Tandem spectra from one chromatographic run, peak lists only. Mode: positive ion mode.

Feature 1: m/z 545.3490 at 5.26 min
large: 527.5878,536.2443. medium: 322.3035,415.2791,444.7279,457.4323,478.4578,485.2233,487.4535,509.2539,510.3402,526.8918,528.4849,536.9495. small: 245.2582,273.8982,499.1616,513.4683.

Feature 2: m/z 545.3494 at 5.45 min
large: 478.4195,485.2477,527.3003,528.2322,536.2653,536.9452. medium: 161.1740,203.0651,255.2926,313.2721,351.4066,369.4464,385.2470,415.0712,445.0244,447.2751,457.4014,479.1487,487.3744,499.3373,509.5135,510.2966.

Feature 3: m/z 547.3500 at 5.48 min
large: 417.2868,529.4141,530.3528,547.3504. medium: 255.2323,343.1409,377.3365,431.2774,433.3008,447.1874,459.2657,485.4435,487.3162,489.3790,503.4700,510.6053,511.6152,512.3523,515.3552,528.5832. small: 181.1601,325.2943.

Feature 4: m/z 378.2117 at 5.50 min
large: 97.0607,101.0856,111.1088,113.0734,123.1456,141.1475,157.0877,248.2247,318.3313,322.2874,343.1380,359.3224,360.2838,361.2033. medium: 95.0781,131.0703,139.0600,155.1913,231.1416,317.3504,321.2334,342.2858.

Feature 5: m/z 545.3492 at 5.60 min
large: 272.2912,273.3038,445.1176,510.4744,527.3414,528.3907. medium: 155.1888,184.1321,267.2040,343.1756,399.2043,415.2479,421.1153,433.2578,457.3266,459.3160,463.4529,485.3180,499.4778,501.2151,509.3015,515.4384.

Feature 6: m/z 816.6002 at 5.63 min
large: 723.4000,758.5077. medium: 272.2297,724.0489. small: 757.1691.

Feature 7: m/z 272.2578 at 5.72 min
large: 100.1055,254.2327,255.1148. medium: 87.0988,104.0872.

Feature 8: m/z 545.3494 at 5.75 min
large: 444.8284,527.3227,528.4656. medium: 184.0989,237.1156,339.1583,355.2375,415.4277,436.7203,446.2514,447.0878,457.3448,469.2345,471.2038,483.4522,485.1179,487.4586,501.7261,509.4232,510.4224,526.4235,536.2335.

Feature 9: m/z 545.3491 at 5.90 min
large: 485.2219,526.3450,527.4357,528.4891. medium: 239.2336,325.3335,354.6697,357.2077,383.3624,404.3850,411.3899,415.2251,441.4890,467.4612,469.3749,487.2879,492.4561,499.4110,500.4664,509.3912,510.3963,536.5987.

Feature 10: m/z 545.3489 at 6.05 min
large: 526.3597,527.4528. medium: 184.1499,247.1337,255.2621,295.2139,327.2806,351.3847,457.4280,468.3969,469.4178,471.3236,485.2401,487.5146,492.3533,499.6007,501.3354,509.5121,510.5430,524.4353,525.4478,528.4017.

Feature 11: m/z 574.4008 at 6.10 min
large: 481.0821. medium: 481.9151,507.5570,539.1185,556.5285,557.4168. small: 472.5735,555.5916,565.1714.

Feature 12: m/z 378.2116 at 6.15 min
large: 99.0773,113.0592,115.0462,157.1761,248.1926,360.2955,361.1762. medium: 101.0208,111.0753,137.1253,141.1045,142.1210,155.1213,191.1452,203.1890,289.3294,290.1819,318.2366,321.2025,322.2168,342.3206,343.1180.

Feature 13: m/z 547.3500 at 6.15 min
large: 133.0856,151.0703,158.1085,231.8002,244.2853,274.9491,482.0336.

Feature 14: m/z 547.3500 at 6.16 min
large: 487.3110,529.4297,530.3456. medium: 263.2070,363.3182,389.4633,403.3427,417.3141,419.1182,443.2080,451.3714,459.2838,485.4500,488.2766,489.2914,501.4285,503.2999,511.4027,512.3430,528.6512,538.1847,538.9745.

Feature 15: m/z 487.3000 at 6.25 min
large: 375.1710,431.2341. medium: 319.1092.

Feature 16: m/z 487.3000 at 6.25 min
large: 431.1934. medium: 375.1512,469.3423,470.3069.

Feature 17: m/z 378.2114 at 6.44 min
large: 99.0571,113.0843,115.0817,123.0832,141.1392,157.0528,360.3177,361.2069. medium: 83.0989,101.0632,111.0849,131.0355,137.0735,171.0804,231.0751,248.1781,289.3175,290.2369,317.8471,320.2927,343.3184,369.7117.

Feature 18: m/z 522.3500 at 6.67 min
large: 184.0730,185.0767,186.0774.

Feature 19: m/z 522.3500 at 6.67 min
large: 184.0927,185.0709,503.4495,504.4014. medium: 186.0526.

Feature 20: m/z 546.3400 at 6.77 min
large: 104.1067,184.0731,185.0767. medium: 105.1099,186.0775,527.3319,528.3335,546.3442.

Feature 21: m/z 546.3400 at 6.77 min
large: 527.3670,528.3360. medium: 184.0765,185.0866.

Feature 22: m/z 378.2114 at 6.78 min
large: 99.0358,111.1303,115.1478,123.1082,157.0841,248.1535,360.3539,361.1888. medium: 85.0832,109.1287,113.1380,125.1039,137.1490,141.0409,155.1418,231.1772,251.1927,265.2745,289.3279,318.3896,342.2994,343.3722.

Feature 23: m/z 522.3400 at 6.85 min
large: 104.1067,184.0731,185.0768,186.0775,522.3450. medium: 105.1099,504.3351.

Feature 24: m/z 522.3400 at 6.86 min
large: 184.0847,503.4584,504.3955. medium: 185.0692,186.0842. small: 502.4293.

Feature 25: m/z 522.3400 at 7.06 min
large: 104.1067,184.0731,185.0769,186.0775,461.2036. medium: 105.1099,167.9795,458.4069,504.3344,522.3465. small: 468.3911.

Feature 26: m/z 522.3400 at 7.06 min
large: 461.2556,503.4849,504.4139. medium: 184.0968,185.0906,485.5148,486.4793. small: 186.0899,505.2265.

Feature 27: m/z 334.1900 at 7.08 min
large: 101.0788,171.1675,316.2363,317.1610. medium: 111.0861,113.1311,115.1325,127.1088,131.1406,139.1806,141.1725,149.1161,155.0796,157.0963,167.1446,169.0867,187.2203,215.1545,276.2729,288.2983,298.2300,299.1924.

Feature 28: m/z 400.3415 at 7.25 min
large: 341.2857,400.3467. medium: 85.0499,239.2592,299.1543,300.1614.

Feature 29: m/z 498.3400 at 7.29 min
large: 184.0731,185.0768,186.0775. small: 104.1068.

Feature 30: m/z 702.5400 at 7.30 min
large: 133.0858,177.1120. medium: 221.1383,503.3055. small: 131.0702.

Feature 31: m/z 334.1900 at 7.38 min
large: 115.0665,171.1220,316.2121,317.1609. medium: 95.0884,99.1210,111.1026,113.0800,123.1360,131.0567,141.1495,149.1435,155.1566,157.1206,167.0933,169.1531,187.1210,215.2260,229.1865,257.0531,264.0649,288.1442.

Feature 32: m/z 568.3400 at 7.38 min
large: 104.1067,509.2626. medium: 146.9816,184.0731,568.3356.

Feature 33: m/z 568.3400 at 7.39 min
large: 509.3709. medium: 184.0522,550.4834,551.4497. small: 549.5159.

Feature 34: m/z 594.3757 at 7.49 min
large: 184.0791. medium: 534.3417,535.3011,594.3831.

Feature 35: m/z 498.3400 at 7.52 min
large: 104.1067,184.0731,185.0767. medium: 105.1099,186.0775,479.3316,480.3345,498.3453.

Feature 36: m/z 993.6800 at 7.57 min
large: 104.1068,184.0733,496.3403,497.3434,498.3457. medium: 105.1101,185.0770,186.0777,478.3294,479.3325,480.3353.

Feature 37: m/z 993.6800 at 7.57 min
large: 496.5085,497.3925,498.3134,599.5035,600.4973. medium: 478.3862,479.3854,480.3619,510.3885,511.3833,601.4580.

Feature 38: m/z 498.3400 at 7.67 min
large: 104.1067,184.0731,185.0766. medium: 105.1099,186.0774,480.3337,498.3450.

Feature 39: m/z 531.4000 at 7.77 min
large: 104.1067,184.0730,185.0767. medium: 105.1099,186.0774,512.3914,513.3948.

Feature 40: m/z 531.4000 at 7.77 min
large: 184.0657,512.4499,513.4305. medium: 185.0576.

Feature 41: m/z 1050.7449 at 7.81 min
large: 104.1068,184.0732,522.3554,529.3986. medium: 504.3446,511.3882,523.3582,530.4020.

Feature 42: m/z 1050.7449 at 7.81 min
large: 522.3832,529.4109,625.4852,632.5344. medium: 504.3623,511.4196,528.4517,536.3928,543.4316.

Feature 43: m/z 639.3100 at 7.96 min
large: 527.1857,582.2450,583.2482. medium: 393.0857,394.0888,395.0912,526.1828,639.3102. small: 525.1792.

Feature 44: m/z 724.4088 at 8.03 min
large: 594.4103,603.2997,664.3835,665.3714,692.4108,705.5423,706.6551,707.5038,716.0958. medium: 479.2243,517.4276,522.2675,523.3188,524.1699,535.2791,637.2943,638.3461,650.4634,663.5378,666.4641,688.3842,689.5108.

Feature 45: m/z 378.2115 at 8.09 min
large: 97.0864,99.0876,115.0093,157.1352,248.1079,360.3066,361.2355. medium: 95.0708,101.0873,111.1140,113.1074,123.0526,137.0861,141.0621,195.1634,290.2574,301.2835,318.2987,319.2423,320.2752,343.2781,359.4248.

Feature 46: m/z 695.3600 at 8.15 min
large: 184.0537,635.4209,677.5720,678.6141. medium: 185.1420,307.3647,365.3171,411.3162,435.4495,451.3486,465.3257,507.4291,509.3869,521.4061,565.4574,580.9627,607.4941,621.4655,637.4451,651.4779,663.5797,676.8904.

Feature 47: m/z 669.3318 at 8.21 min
large: 181.0264,313.1206,369.1829,557.2076,613.2704,614.2734,669.3328. medium: 245.0942,283.1101,314.1239,370.1865,558.2102. small: 189.0316,227.0474.

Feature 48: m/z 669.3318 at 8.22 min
large: 558.0757,613.2679,613.9100. medium: 370.1212.

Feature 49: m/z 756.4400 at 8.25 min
large: 613.2679,669.3307. medium: 184.0728,369.1838,557.2007,756.4339.

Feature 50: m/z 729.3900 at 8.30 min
large: 670.4490,671.4122. medium: 669.4022.

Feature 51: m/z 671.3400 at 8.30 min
large: 181.0258,313.1194,314.1230,369.1819,370.1855,371.1881,558.2088,559.2112,614.2711,615.2748,671.3342. medium: 182.0293,245.0934,246.0970,283.1089,284.1125,315.1252,557.2065,613.2663. small: 189.0308,227.0465,502.1456.

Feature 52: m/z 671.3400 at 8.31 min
large: 614.4312,615.2790. medium: 370.2285,558.3170,613.6640.

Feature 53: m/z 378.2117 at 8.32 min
large: 319.2213. medium: 97.0786,99.0485,113.1109,115.1500,123.1473,157.1353,248.1212,320.2137,360.3088,361.2515. small: 111.0255,141.1591,318.1419.

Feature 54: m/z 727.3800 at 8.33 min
large: 613.2675,669.3292,727.3837. medium: 369.1815.

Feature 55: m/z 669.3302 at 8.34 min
large: 313.1196,369.1820,557.2061,613.2687,669.3307. medium: 181.0258,245.0935,283.1093. small: 501.1432.

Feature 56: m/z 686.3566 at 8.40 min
large: 184.0732. medium: 133.0860. small: 503.3326,627.3206.

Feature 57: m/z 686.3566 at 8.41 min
large: 668.5052,669.5181. medium: 184.0619,431.1905,459.2755,473.3336,556.2804,612.0063,625.6023,626.4745,627.3743,628.3583,650.7458,651.4996,667.4073. small: 468.2626,555.5409,642.4628.

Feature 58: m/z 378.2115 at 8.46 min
large: 97.1270,99.0697,113.1038,115.0309,123.0835,157.1120,248.2109,319.1879,360.3160,361.2072. medium: 101.1334,111.1324,137.1173,141.1758,151.0836,171.1435,193.2347,195.0120,311.2411,318.1939,332.3577,343.2497.

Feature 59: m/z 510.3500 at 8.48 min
large: 492.3882. medium: 184.0282,493.3738,510.3482. small: 475.3830,491.3579.

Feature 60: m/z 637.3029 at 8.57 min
large: 184.0732,393.0858,525.1797,581.2417,637.3044. medium: 185.0768,337.0232,469.1166.

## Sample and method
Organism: Homo sapiens
Acquired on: LTQ Velos ETD
Method: LC-MS/MS lipidomics positive mode
Material: blood plasma
Clinical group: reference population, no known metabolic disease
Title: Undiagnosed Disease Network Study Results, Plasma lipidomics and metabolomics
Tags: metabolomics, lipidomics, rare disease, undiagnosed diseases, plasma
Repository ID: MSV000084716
